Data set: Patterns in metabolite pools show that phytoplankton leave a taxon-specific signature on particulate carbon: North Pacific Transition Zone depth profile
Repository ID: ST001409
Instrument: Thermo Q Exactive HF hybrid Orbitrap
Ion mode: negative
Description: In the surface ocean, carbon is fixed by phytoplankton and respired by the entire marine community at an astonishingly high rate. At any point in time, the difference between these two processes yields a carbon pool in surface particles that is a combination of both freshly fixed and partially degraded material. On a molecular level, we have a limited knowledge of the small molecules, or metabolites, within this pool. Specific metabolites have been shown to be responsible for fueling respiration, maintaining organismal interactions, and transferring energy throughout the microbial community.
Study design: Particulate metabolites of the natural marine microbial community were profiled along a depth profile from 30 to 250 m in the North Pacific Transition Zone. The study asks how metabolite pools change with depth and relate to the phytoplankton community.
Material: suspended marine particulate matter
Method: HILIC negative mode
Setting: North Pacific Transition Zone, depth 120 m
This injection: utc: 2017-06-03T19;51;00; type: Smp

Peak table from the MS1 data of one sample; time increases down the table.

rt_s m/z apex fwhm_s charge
253 86.024 2.4e5 39 -
253 186.007 1.7e5 23 -
253 81.045 1.5e5 17 -
253 250.037 9.8e4 7 -
255 120.056 2.9e5 5 -
255 60.979 2.1e5 33 -
255 134.035 1.4e5 13 -
256 61.010 2.1e5 6 -
257 60.957 3.7e5 50 -
257 61.003 3.3e5 23 -
259 261.097 1.8e5 19 -
259 226.054 9.6e4 7 -
260 64.000 1.4e5 6 -
262 95.979 1.4e5 10 -
263 158.911 1.4e5 50 -
264 79.956 1.3e5 17 -
264 60.977 1.3e5 8 -
265 61.009 1.7e5 8 -
265 226.054 1.5e5 8 -
266 61.027 2.9e5 17 -
267 101.023 1.4e5 23 -
267 98.966 1.3e5 22 -
267 88.003 1.2e5 16 -
268 227.563 2.1e5 33 -
268 117.018 1.4e5 12 -
269 102.055 1.3e5 9 -
270 115.039 2.6e5 84 -
271 157.050 1.7e5 56 -
271 213.073 1.3e5 33 -
271 80.916 1.2e5 6 -
271 138.019 9.4e4 11 -
273 160.911 1.3e5 29 -
274 115.075 4.3e5 20 -
275 249.977 4.9e5 119 -
275 302.036 7.6e4 8 -
276 61.027 3.1e5 20 -
276 421.169 8.6e4 14 -
276 60.974 1.9e5 16 -
276 61.011 1.5e5 6 -
277 143.034 1.9e5 49 -
277 171.066 1.1e5 21 -
279 60.957 2.9e5 8 -
279 71.013 2.0e5 9 -
279 60.979 1.7e5 12 -
280 61.003 4.0e5 7 -
281 249.971 1.8e5 127 -
282 173.045 8.9e4 9 -
282 104.042 7.5e4 8 -
285 115.003 1.1e5 13 -
286 61.010 1.7e5 19 -
286 81.045 1.0e5 6 -
287 134.046 3.4e5 17 -
287 132.056 2.3e5 5 -
287 134.035 1.6e5 13 -
287 61.010 1.5e5 12 -
287 339.905 9.9e4 12 -
287 93.000 2.5e5 16 -
287 167.053 1.5e5 14 -
291 88.003 1.1e5 7 -
292 256.237 2.4e5 50 -
292 60.974 1.7e5 6 -
293 115.075 4.3e5 16 -
293 100.985 1.5e5 17 -
296 61.003 2.9e5 17 -
297 61.027 3.1e5 16 -
297 98.024 1.5e5 49 -
297 100.039 1.3e5 52 -
297 111.019 8.8e4 11 -
299 238.128 1.3e5 6 -
301 362.715 1.9e5 15 -
302 123.055 3.0e5 5 -
302 82.029 2.9e5 10 -
302 132.056 2.2e5 6 -
302 60.974 2.2e5 12 -
302 65.013 2.0e5 8 -
302 134.035 1.3e5 6 -
303 60.974 2.3e5 9 -
303 61.009 1.8e5 16 -
304 188.905 2.9e5 9 -
304 316.740 2.0e5 7 -
304 360.715 1.6e5 12 -
305 100.039 1.5e5 31 -
307 117.018 1.3e5 48 -
307 168.058 1.1e5 8 -
308 61.027 3.3e5 17 -
308 227.564 2.4e5 46 -
308 91.039 1.0e5 10 -
309 61.010 1.8e5 10 -
309 98.966 1.3e5 44 -
309 146.965 2.6e5 16 -
310 158.911 1.5e5 14 -
310 112.998 1.1e5 9 -
311 211.946 3.3e5 9 -
311 273.077 2.6e5 11 -
311 61.009 1.8e5 24 -
311 60.974 1.7e5 15 -
311 199.170 1.4e5 15 -
311 160.911 1.1e5 18 -
312 115.075 4.2e5 8 -
312 82.040 4.1e5 5 -
312 124.051 3.2e5 6 -
312 105.045 2.2e5 4 -
312 89.023 2.0e5 59 -
312 112.985 9.3e4 22 -
313 161.913 8.3e4 6 -
314 210.950 3.3e5 9 -
314 63.991 2.6e5 15 -
314 92.024 2.0e5 10 -
315 302.035 1.0e5 11 -
317 115.003 1.0e5 14 -
319 72.992 2.0e5 41 -
319 158.008 1.3e5 25 -
320 81.045 2.1e5 25 -
320 138.019 1.4e5 24 -
320 206.047 1.3e5 10 -
321 132.056 4.9e5 5 -
321 91.029 3.6e5 5 -
321 120.056 2.8e5 3 -
321 145.051 2.8e5 4 -
321 171.066 2.3e5 14 -
321 107.024 1.2e5 6 -
323 60.957 2.6e5 21 -
324 61.027 3.4e5 23 -
324 112.998 1.2e5 17 -
324 214.081 9.7e4 11 -
324 79.956 9.7e4 11 -
325 348.870 1.8e5 28 -
325 302.035 9.5e4 6 -
326 125.899 3.1e5 7 -
326 91.039 2.9e5 14 -
327 105.935 3.2e5 18 -
327 158.911 1.1e5 19 -
327 80.916 9.8e4 12 -
329 61.009 1.9e5 29 -
329 100.960 1.8e5 35 -
329 127.896 1.6e5 35 -
329 107.933 1.5e5 14 -
329 125.899 3.2e5 21 -
329 430.836 2.8e5 7 -
329 301.768 2.3e5 14 -
329 517.771 2.2e5 15 -
329 132.867 1.7e5 13 -
330 390.176 1.5e5 26 -
330 394.697 1.4e5 9 -
330 392.699 1.0e5 5 -
331 303.766 4.7e5 9 -
331 296.798 4.3e5 10 -
331 132.929 2.5e5 12 -
331 437.803 2.3e5 16 -
331 61.998 2.3e5 5 -
331 285.800 1.5e5 7 -
332 216.830 3.7e5 14 -
332 196.867 3.0e5 14 -
332 194.868 2.5e5 14 -
332 383.733 2.4e5 7 -
332 305.764 2.2e5 14 -
332 515.773 2.0e5 11 -
332 178.081 1.9e5 25 -
332 135.097 1.7e5 15 -
332 385.731 1.5e5 6 -
333 180.090 2.5e5 20 -
333 435.805 1.9e5 16 -
333 172.007 1.0e5 7 -
333 187.061 7.1e4 8 -
334 117.937 1.6e5 14 -
335 61.002 4.0e5 6 -
335 164.071 1.2e5 19 -
336 137.940 1.7e5 133 -
336 293.177 9.9e4 9 -
337 160.911 1.6e5 23 -
337 82.960 9.3e4 8 -
339 61.027 3.5e5 9 -
339 98.024 1.4e5 27 -
340 109.040 3.8e5 6 -
340 132.056 3.4e5 6 -
340 61.010 1.6e5 9 -
341 193.066 8.9e4 5 -
342 199.170 1.2e5 13 -
345 180.094 3.9e5 6 -
345 562.875 1.6e5 60 -
346 135.944 4.0e5 270 -
346 227.561 2.3e5 31 -
347 167.053 1.2e5 14 -
348 338.910 1.3e5 10 -
350 91.029 2.8e5 11 -
350 227.202 1.7e5 218 -
351 284.268 2.0e5 13 -
351 158.911 1.2e5 46 -
352 88.003 1.5e5 17 -
353 61.009 2.5e5 15 -
354 61.002 3.9e5 11 -
354 102.055 1.1e5 15 -
354 173.045 9.9e4 15 -
356 96.976 1.7e5 11 -
357 112.998 1.6e5 22 -
357 72.992 1.1e5 8 -
358 61.027 3.5e5 25 -
358 238.109 2.1e5 86 -
359 101.023 1.6e5 63 -
360 80.916 1.0e5 14 -
360 140.071 9.7e4 5 -
361 61.008 1.9e5 29 -
361 60.974 1.9e5 30 -
361 154.087 1.8e5 174 -
361 238.128 1.1e5 33 -
361 120.056 9.5e4 5 -
361 104.042 9.4e4 19 -
362 138.019 1.1e5 16 -
363 129.055 1.7e5 34 -
364 60.979 1.8e5 28 -
364 226.054 9.1e4 16 -
365 98.966 1.3e5 29 -
365 164.035 1.1e5 9 -
365 115.003 1.0e5 6 -
368 107.035 4.5e5 7 -
368 61.004 2.7e5 25 -
368 132.056 2.5e5 11 -
368 158.008 1.6e5 59 -
368 60.974 2.0e5 54 -
368 100.039 1.2e5 24 -
368 112.998 1.1e5 18 -
369 91.029 3.3e5 11 -
369 145.051 1.9e5 8 -
369 123.055 1.9e5 22 -
370 82.029 1.6e5 15 -
370 127.896 1.0e5 5 -
370 117.055 7.2e4 11 -
371 227.564 1.7e5 9 -
372 95.979 2.1e5 35 -
372 91.039 1.5e5 13 -
372 117.018 1.3e5 29 -
372 160.911 1.0e5 6 -
373 60.978 1.8e5 20 -
375 239.140 2.4e5 15 -
375 61.037 1.2e5 11 -
375 213.073 1.1e5 22 -
378 61.009 2.0e5 17 -
380 115.075 4.8e5 73 -
380 72.992 1.6e5 15 -
381 241.997 1.1e5 7 -
382 89.023 4.6e5 12 -
382 61.009 1.4e5 17 -
383 206.047 2.1e5 4 -
383 138.019 1.0e5 5 -
385 60.979 1.7e5 17 -
385 123.055 1.4e5 4 -
386 61.010 1.5e5 6 -
386 96.976 1.1e5 21 -
387 61.027 3.4e5 30 -
388 137.940 1.8e5 51 -
388 238.128 1.2e5 25 -
388 100.039 1.1e5 25 -
389 102.055 8.3e4 8 -
391 61.017 4.9e5 19 -
393 132.056 3.7e5 16 -
393 123.055 2.5e5 24 -
393 213.073 1.2e5 27 -
393 104.042 1.0e5 13 -
395 117.018 1.1e5 8 -
395 187.061 7.5e4 12 -
396 61.005 1.6e5 6 -
397 115.075 4.3e5 51 -
397 61.027 2.8e5 14 -
397 227.202 1.4e5 6 -
397 226.054 1.1e5 29 -
398 61.009 1.8e5 26 -
398 61.037 1.7e5 12 -
399 88.003 1.6e5 17 -
399 60.957 3.4e5 22 -
399 138.019 1.2e5 9 -
399 226.108 8.1e4 14 -
399 140.985 7.6e4 5 -
400 168.058 8.0e4 5 -
402 112.998 1.0e5 14 -
403 199.170 8.3e4 10 -
404 84.008 3.2e5 520 -
404 91.029 3.0e5 5 -
404 72.992 1.5e5 12 -
405 61.027 3.1e5 22 -
405 129.055 1.6e5 16 -
405 134.035 1.4e5 17 -
406 81.045 1.6e5 55 -
406 173.045 1.2e5 15 -
407 60.957 3.3e5 29 -
408 125.899 2.0e5 21 -
408 76.969 2.2e5 200 -
408 98.024 1.7e5 72 -
408 338.910 1.0e5 7 -
408 171.066 9.2e4 9 -
410 562.875 1.3e5 14 -
411 130.930 8.1e4 10 -
412 104.042 1.2e5 8 -
414 143.070 1.1e5 8 -
414 140.071 9.7e4 7 -
415 130.086 2.3e5 15 -
415 227.557 1.7e5 20 -
415 194.868 1.3e5 12 -
418 61.009 1.9e5 24 -
418 152.002 1.4e5 13 -
419 96.976 1.6e5 61 -
419 127.896 1.3e5 6 -
419 158.911 9.1e4 8 -
421 226.054 1.3e5 12 -
422 196.866 1.0e5 19 -
422 88.003 9.8e4 12 -
422 270.069 8.5e4 11 -
423 79.956 1.1e5 10 -
424 82.029 3.1e5 12 -
424 91.029 2.2e5 6 -
424 124.051 1.9e5 67 -
424 100.039 1.5e5 16 -
424 171.066 1.2e5 10 -
425 91.039 1.6e5 49 -
425 187.061 7.8e4 11 -
426 213.073 1.0e5 6 -
426 112.998 9.8e4 23 -
426 227.202 9.7e4 19 -
427 61.003 4.4e5 24 -
427 61.027 3.5e5 27 -
428 227.561 2.1e5 31 -
428 129.055 1.2e5 42 -
430 249.970 1.5e5 46 -
430 117.018 1.4e5 40 -
430 102.055 1.1e5 10 -
430 82.960 9.1e4 5 -
431 256.086 2.3e5 29 -
431 196.867 9.9e4 10 -
432 132.056 3.3e5 15 -
432 120.056 2.2e5 5 -
432 184.109 8.6e4 6 -
432 206.047 8.5e4 10 -
433 88.003 1.4e5 25 -
435 102.988 1.0e5 15 -
438 92.024 1.2e5 11 -
439 61.009 2.0e5 9 -
439 112.985 1.2e5 12 -
440 167.053 1.3e5 6 -
441 91.029 2.4e5 32 -
441 130.086 1.2e5 15 -
442 87.044 4.8e5 78 -
442 115.075 4.6e5 14 -
442 127.896 1.5e5 11 -
443 61.004 2.2e5 19 -
444 151.062 2.4e5 13 -
445 131.084 2.1e5 20 -
445 100.039 1.3e5 16 -
446 125.899 3.3e5 39 -
446 60.976 1.6e5 11 -
447 60.979 1.8e5 8 -
447 102.055 1.5e5 12 -
447 98.966 1.3e5 54 -
447 114.019 9.3e4 7 -
448 126.986 1.5e5 11 -
449 79.956 1.8e5 66 -
451 116.071 2.8e5 19 -
451 72.992 1.7e5 9 -
452 284.268 1.3e5 22 -
454 60.974 2.1e5 58 -
454 61.009 1.8e5 16 -
455 60.974 2.0e5 20 -
455 100.985 1.8e5 51 -
455 92.024 1.1e5 5 -
456 112.998 1.2e5 10 -
457 562.875 1.8e5 21 -
457 256.237 1.4e5 41 -
457 110.035 1.2e5 7 -
459 226.054 1.1e5 18 -
460 133.984 1.0e5 8 -
461 143.034 1.8e5 17 -
461 80.916 1.6e5 92 -
462 117.018 1.3e5 16 -
463 212.835 3.1e5 23 -
463 64.000 1.4e5 9 -
464 86.024 2.7e5 16 -
464 100.039 1.9e5 6 -
467 61.027 3.8e5 27 -
469 158.008 1.4e5 9 -
470 92.024 3.8e5 11 -
470 82.040 3.0e5 16 -
470 123.055 2.3e5 51 -
470 61.009 2.1e5 54 -
470 157.050 2.1e5 10 -
470 196.866 1.6e5 53 -
470 155.001 1.1e5 11 -
470 140.965 1.0e5 13 -
471 346.872 2.8e5 40 -
471 138.019 1.2e5 6 -
473 61.027 3.9e5 64 -
473 256.237 1.3e5 5 -
473 91.039 1.1e5 5 -
474 377.143 1.6e5 15 -
474 216.831 1.3e5 40 -
474 560.876 3.3e5 41 -
474 112.998 1.3e5 10 -
475 129.055 1.6e5 20 -
475 284.268 1.2e5 11 -
475 140.965 1.2e5 5 -
476 60.979 2.0e5 38 -
476 102.055 1.3e5 10 -
477 61.036 3.4e5 54 -
